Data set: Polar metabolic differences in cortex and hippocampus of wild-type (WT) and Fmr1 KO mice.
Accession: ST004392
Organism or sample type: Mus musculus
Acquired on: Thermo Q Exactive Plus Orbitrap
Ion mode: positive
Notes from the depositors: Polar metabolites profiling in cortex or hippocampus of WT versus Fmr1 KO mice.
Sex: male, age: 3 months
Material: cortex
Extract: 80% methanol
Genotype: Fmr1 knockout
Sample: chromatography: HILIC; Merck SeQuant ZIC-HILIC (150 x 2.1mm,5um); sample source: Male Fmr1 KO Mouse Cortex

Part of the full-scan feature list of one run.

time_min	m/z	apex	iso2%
3.41	140.082	1.1e5	-
3.41	137.107	9.3e4	-
3.41	253.118	6.5e4	-
3.41	245.164	5.6e4	-
3.41	87.056	5.0e4	-
3.41	186.185	4.7e4	-
3.41	228.196	4.4e4	-
3.41	171.142	3.9e4	-
3.41	125.082	3.9e4	-
3.41	176.093	3.5e4	-
3.41	184.097	3.3e4	-
3.43	116.071	6.5e5	-
3.43	176.038	2.6e5	-
3.43	294.145	2.6e5	-
3.43	277.199	8.9e4	-
3.43	369.151	5.8e4	-
3.43	196.064	3.7e4	-
3.46	120.089	5.5e4	-
3.46	261.121	5.1e4	-
3.48	147.076	3.2e5	-
3.48	151.061	2.4e5	-
3.48	180.102	4.4e4	-
3.48	97.065	3.8e4	-
3.51	155.047	6.7e5	-
3.51	176.128	1.7e5	-
3.51	118.091	4.6e4	-
3.51	235.137	4.4e4	-
3.53	114.092	6.5e5	-
3.53	103.956	5.5e5	-
3.53	313.176	8.4e4	-
3.53	204.087	8.4e4	-
3.53	236.095	6.1e4	-
3.53	120.056	5.0e4	-
3.53	138.091	3.6e4	-
3.56	172.112	5.7e5	-
3.56	119.086	4.8e5	-
3.56	75.100	3.7e5	-
3.56	163.133	2.8e5	-
3.56	73.077	2.4e5	-
3.56	278.038	2.2e5	-
3.56	134.081	2.2e5	-
3.56	74.072	2.1e5	-
3.56	131.064	2.0e5	-
3.56	99.092	1.7e5	-
3.56	106.087	1.3e5	-
3.56	141.091	6.2e4	-
3.56	88.113	6.2e4	-
3.56	136.087	6.1e4	-
3.56	208.133	5.8e4	-
3.56	187.107	5.5e4	-
3.56	139.087	5.0e4	-
3.56	124.112	4.9e4	-
3.56	139.075	4.8e4	-
3.56	420.331	4.3e4	-
3.56	166.097	4.2e4	-
3.56	271.226	4.0e4	-
3.58	154.061	1.8e5	-
3.58	81.034	9.8e4	-
3.58	212.084	8.8e4	-
3.58	99.044	7.0e4	-
3.58	130.123	6.8e4	-
3.58	167.074	6.4e4	-
3.58	105.074	6.0e4	-
3.58	118.082	5.1e4	-
3.58	212.081	4.4e4	-
3.60	178.115	3.5e4	-
3.60	206.154	3.4e4	-
3.63	114.092	6.4e5	-
3.63	142.086	4.1e5	-
3.63	105.070	5.4e4	-
3.65	113.035	5.5e5	-
3.65	377.145	1.5e5	-
3.65	117.055	9.2e4	-
3.65	941.973	7.1e4	-
3.65	461.253	6.8e4	-
3.65	146.027	6.0e4	-
3.65	215.094	5.9e4	-
3.65	339.264	4.5e4	-
3.68	273.045	1.0e5	-
3.68	188.130	7.9e4	-
3.68	371.192	5.5e4	-
3.68	663.453	5.5e4	-
3.68	156.077	4.2e4	-
3.70	172.112	5.6e5	-
3.70	121.040	5.3e5	-
3.70	435.166	5.2e5	-
3.70	183.186	3.4e5	-
3.70	198.128	2.5e5	-
3.70	172.169	1.6e5	-
3.70	183.095	1.2e5	-
3.70	198.185	7.1e4	-
3.70	204.051	7.0e4	-
3.70	166.123	5.8e4	-
3.72	272.078	2.4e5	-
3.72	269.120	1.0e5	-
3.72	227.102	8.5e4	-
3.72	93.045	6.4e4	-
3.72	251.200	6.0e4	-
3.72	101.116	5.5e4	-
3.72	143.081	5.4e4	-
3.77	232.169	9.5e4	-
3.77	107.071	9.5e4	-
3.77	172.133	6.5e4	-
3.80	240.102	3.5e5	-
3.80	269.121	1.5e5	-
3.80	85.029	1.3e5	-
3.80	273.070	1.1e5	-
3.80	132.089	1.1e5	-
3.80	324.084	1.0e5	-
3.80	156.102	8.5e4	-
3.80	233.151	7.2e4	-
3.82	114.128	5.1e5	-
3.82	73.077	4.7e5	-
3.82	97.076	3.8e5	-
3.82	172.112	3.6e5	-
3.82	159.100	3.6e5	-
3.82	115.087	3.0e5	-
3.82	371.081	2.5e5	-
3.82	170.081	2.0e5	-
3.82	85.076	1.9e5	-
3.82	143.118	1.9e5	-
3.82	112.087	1.9e5	-
3.82	204.123	1.8e5	-
3.82	230.248	1.7e5	-
3.82	98.072	1.6e5	-
3.82	158.082	1.5e5	-
3.82	180.088	1.3e5	-
3.82	112.095	1.0e5	-
3.82	122.060	9.6e4	-
3.82	118.123	9.0e4	-
3.82	147.065	7.8e4	-
3.82	137.025	4.2e4	-
3.84	286.958	8.2e4	-
3.84	178.072	6.6e4	-
3.87	119.035	4.2e5	-
3.87	151.061	3.0e5	-
3.87	219.174	6.8e4	-
3.89	531.532	2.0e5	-
3.89	169.061	1.9e5	-
3.89	73.028	7.7e4	-
3.92	167.081	9.0e4	-
3.94	312.130	1.7e5	-
3.94	94.065	1.4e5	-
3.96	147.065	9.7e4	-
3.99	268.054	4.2e5	-
3.99	268.068	2.6e5	-
3.99	146.165	2.0e5	-
3.99	274.165	7.6e4	-
3.99	88.077	7.3e4	-
4.01	171.100	9.7e4	-
4.01	140.126	8.8e4	-
4.01	148.097	7.0e4	-
4.04	268.127	7.0e5	-
4.04	150.112	2.8e5	-
4.04	136.056	2.4e5	-
4.04	118.089	1.1e5	-
4.04	109.051	1.1e5	-
4.06	290.086	3.1e5	-
4.06	276.180	2.9e5	-
4.06	73.028	1.0e5	-
4.06	175.131	9.1e4	-
4.08	189.123	2.4e5	-
4.08	542.189	1.4e5	-
4.08	251.200	8.3e4	-
4.11	86.097	7.1e5	-
4.11	268.152	5.0e5	-
4.11	480.195	5.0e5	-
4.11	119.090	4.7e5	-
4.11	271.598	4.6e5	-
4.11	138.068	9.2e4	-
4.11	152.071	8.9e4	-
4.13	543.186	3.2e5	-
4.13	489.212	3.0e5	-
4.13	73.076	1.3e5	-
4.13	373.079	1.1e5	-
4.13	89.071	1.0e5	-
4.13	481.187	9.9e4	-
4.13	494.204	9.6e4	-
4.13	72.045	9.5e4	-
4.15	127.016	3.2e5	-
4.15	257.113	1.5e5	-
4.15	240.142	1.1e5	-
4.18	160.133	3.1e5	-
4.18	136.069	2.4e5	-
4.18	274.165	9.9e4	-
4.18	89.060	9.5e4	-
4.18	136.074	8.5e4	-
4.20	530.529	4.6e5	-
4.20	278.038	3.9e5	-
4.20	293.104	3.0e5	-
4.20	183.186	2.3e5	-
4.20	85.029	1.4e5	-
4.20	548.540	1.4e5	-
4.20	119.049	1.3e5	-
4.20	280.162	1.1e5	-
4.20	373.321	1.0e5	-
4.20	160.097	6.9e4	-
4.23	92.037	5.6e5	-
4.25	260.160	3.6e5	-
4.25	268.145	3.5e5	-
4.25	495.200	2.9e5	-
4.25	178.119	1.7e5	-
4.25	218.134	1.5e5	-
4.25	136.045	1.0e5	-
4.25	286.958	9.5e4	-
4.27	268.059	5.5e5	-
4.27	243.185	3.3e5	-
4.27	172.097	1.7e5	-
4.27	258.108	1.3e5	-
4.27	279.101	1.1e5	-
4.27	131.118	9.8e4	-
4.27	144.927	9.2e4	-
4.27	120.102	7.8e4	-
4.27	101.108	7.1e4	-
4.30	119.086	4.9e5	-
4.30	112.051	4.1e5	-
4.30	136.056	2.9e5	-
4.30	116.107	2.3e5	-
4.30	86.006	6.4e4	-
4.32	146.980	4.9e5	-
4.32	196.133	7.1e4	-
4.32	136.085	4.6e4	-
4.35	219.134	2.7e5	-
4.35	222.116	2.4e5	-
4.35	180.129	9.5e4	-
4.35	227.102	7.7e4	-
4.37	126.066	6.6e5	-
4.37	136.067	3.0e5	-
4.37	148.043	2.2e5	-
4.37	230.138	1.8e5	-
4.37	136.077	1.0e5	-
4.37	232.169	9.5e4	-
4.37	141.091	7.3e4	-
4.37	90.018	6.9e4	-
4.37	247.118	4.3e4	-
4.39	138.068	9.0e4	-
4.39	316.150	5.8e4	-
4.42	131.086	6.2e5	-
4.42	530.529	5.3e5	-
4.42	136.056	3.7e5	-
4.42	128.954	1.2e5	-
4.42	310.176	1.1e5	-
4.42	136.078	1.0e5	-
4.42	347.148	9.1e4	-
4.42	264.081	8.3e4	-
4.42	136.071	7.5e4	-
4.42	83.086	6.7e4	-
4.42	88.040	6.5e4	-
4.42	99.056	6.3e4	-
4.42	76.076	6.1e4	-
4.42	220.100	5.7e4	-
4.42	318.191	5.7e4	-
4.44	174.112	1.1e5	-
4.44	284.961	1.1e5	-
4.44	355.172	1.0e5	-
4.44	174.022	5.6e4	-
4.47	220.109	2.6e5	-
4.47	242.113	9.1e4	-
4.47	256.263	8.8e4	-
4.47	156.102	8.4e4	-
4.47	160.097	8.0e4	-
4.47	153.066	5.1e4	-
4.47	762.597	5.1e4	-
4.49	246.114	3.5e5	-
4.49	220.107	2.9e5	-
4.49	217.118	2.2e5	-
4.49	176.037	2.1e5	-
4.49	324.091	2.0e5	-
4.49	311.126	9.7e4	-
4.49	178.035	9.1e4	-
4.49	146.027	7.8e4	-
4.49	121.029	6.9e4	-
4.49	98.060	5.5e4	-
4.49	82.014	5.4e4	-
4.49	140.107	4.5e4	-
4.51	271.092	2.4e5	-
4.51	157.170	2.1e5	-
4.51	220.127	1.9e5	-
4.51	251.069	1.5e5	-
4.51	167.045	7.1e4	-
4.51	95.086	6.7e4	-
4.51	116.062	6.3e4	-
4.51	156.138	5.5e4	-
4.51	100.040	4.6e4	-
4.51	137.025	4.1e4	-
4.54	126.066	5.2e5	-
4.54	323.095	8.0e4	-
4.54	146.117	7.6e4	-
4.56	139.123	7.3e5	-
4.56	124.076	9.1e4	-
4.56	369.149	8.5e4	-
4.56	92.058	7.6e4	-
4.59	279.093	5.8e5	-
4.59	129.048	1.1e5	-
4.59	128.107	9.2e4	-
4.59	152.057	8.8e4	-
4.59	180.138	8.4e4	-
4.59	113.060	7.5e4	-
4.59	114.078	7.1e4	-
4.59	130.123	6.8e4	-
4.59	159.157	6.6e4	-
4.59	187.107	6.3e4	-
4.59	127.087	5.9e4	-
4.59	101.108	5.3e4	-
4.59	298.096	5.0e4	-
4.59	272.185	4.1e4	-
4.59	245.095	3.9e4	-
4.61	258.074	2.3e5	-
4.61	221.116	1.6e5	-
4.61	366.151	9.4e4	-
4.61	277.199	8.4e4	-
4.61	114.075	8.4e4	-
4.61	300.277	7.8e4	-
4.61	142.123	7.7e4	-
4.61	113.071	7.4e4	-
4.61	160.043	5.0e4	-
4.61	116.073	5.0e4	-
4.61	118.069	4.6e4	-
4.63	222.122	4.2e5	-
4.63	114.062	3.0e5	-
4.63	181.064	1.3e5	-
4.63	142.086	1.2e5	-
4.63	186.076	9.9e4	-
4.63	147.065	6.8e4	-
4.63	193.122	6.2e4	-
4.63	343.295	3.8e4	-
4.66	86.097	6.6e5	-
4.66	530.529	5.2e5	-
4.66	115.087	3.9e5	-
4.66	198.128	2.5e5	-
4.66	131.064	2.3e5	-
4.66	183.095	2.2e5	-
4.66	333.176	1.4e5	-
4.66	169.133	1.2e5	-
4.66	137.107	9.1e4	-
4.66	368.424	8.4e4	-
4.66	186.114	7.8e4	-
4.66	128.143	7.5e4	-
4.66	298.139	5.2e4	-
4.66	180.067	4.5e4	-
4.68	220.142	1.8e5	-
4.68	333.109	8.2e4	-
4.68	383.217	8.1e4	-
4.68	339.141	6.1e4	-
4.68	109.076	5.9e4	-
4.71	90.055	5.6e5	-
4.71	227.125	5.0e5	-
4.71	148.097	4.8e5	-
4.71	325.154	1.9e5	-
4.71	220.152	5.1e4	-
4.71	192.102	5.0e4	-
4.71	297.242	4.5e4	-
4.73	114.071	3.8e5	-
4.73	243.103	1.8e5	-
4.73	136.048	1.7e5	-
4.73	176.092	1.0e5	-
4.73	175.131	7.0e4	-
4.75	118.065	6.7e5	-
4.75	115.063	5.9e5	-
4.75	245.149	5.8e5	-
4.75	138.055	4.3e5	-
4.75	215.139	1.9e5	-
4.75	114.079	1.2e5	-
4.75	178.053	1.2e5	-
4.75	212.087	1.1e5	-
4.75	454.119	9.2e4	-
4.75	114.073	8.7e4	-
4.75	159.065	8.4e4	-
4.75	428.275	7.8e4	-
4.75	188.129	6.6e4	-
4.75	200.092	6.1e4	-
4.75	143.081	5.1e4	-
4.78	298.114	2.4e5	-
4.78	126.022	1.9e5	-
4.78	275.075	1.0e5	-
4.78	205.086	1.0e5	-
4.78	273.051	8.7e4	-
4.78	117.102	8.5e4	-
4.78	366.139	6.4e4	-
4.78	312.191	3.9e4	-
4.80	114.070	2.3e5	-
4.80	784.733	1.4e5	-
4.80	731.604	1.0e5	-
4.80	313.175	8.1e4	-
4.80	404.217	7.9e4	-
4.80	228.123	7.6e4	-
4.80	253.216	7.5e4	-
4.80	166.065	7.5e4	-
4.80	115.039	7.5e4	-
4.80	115.073	6.7e4	-
4.80	120.068	6.5e4	-
4.80	279.080	6.1e4	-
4.80	199.169	5.4e4	-
4.80	291.049	5.0e4	-
4.83	91.055	6.1e5	-
4.83	132.066	3.2e5	-
4.83	232.154	2.9e5	-
4.83	168.069	1.6e5	-
4.83	213.094	1.1e5	-
4.83	346.160	1.0e5	-
